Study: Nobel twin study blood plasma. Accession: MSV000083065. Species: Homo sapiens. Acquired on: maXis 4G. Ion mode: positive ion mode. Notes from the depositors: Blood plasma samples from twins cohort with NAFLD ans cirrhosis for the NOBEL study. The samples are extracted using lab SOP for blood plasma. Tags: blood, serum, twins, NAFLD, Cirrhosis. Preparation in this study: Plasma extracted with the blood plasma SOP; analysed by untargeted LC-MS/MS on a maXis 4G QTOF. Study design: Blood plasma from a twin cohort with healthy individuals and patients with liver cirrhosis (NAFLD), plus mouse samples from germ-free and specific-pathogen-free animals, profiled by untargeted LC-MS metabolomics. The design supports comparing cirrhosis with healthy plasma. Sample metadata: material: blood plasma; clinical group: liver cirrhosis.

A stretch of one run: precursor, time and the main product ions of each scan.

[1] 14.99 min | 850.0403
# major
808.006 850.046
# minor
164.960 175.986 246.919 319.931 339.942 523.958 541.970 543.971 563.969 675.974 807.934 808.994

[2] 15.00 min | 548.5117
# major
115.958 526.994 538.498 539.002 539.500
# minor
117.958 133.970 517.991 518.503 527.494 527.991 537.501 538.001 545.963

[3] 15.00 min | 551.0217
# major
527.001 538.510 539.012
# minor
115.962 133.973 508.994 527.507 528.004 529.507 530.013 537.512 538.007 539.512 540.510

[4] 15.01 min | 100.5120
# major
87.006 96.011
# minor
78.000 90.951

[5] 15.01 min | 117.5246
# major
85.008 88.934 90.949 99.951 107.021 113.966 115.947 115.966
# minor
97.969 101.942 102.949 103.956 106.029 112.981
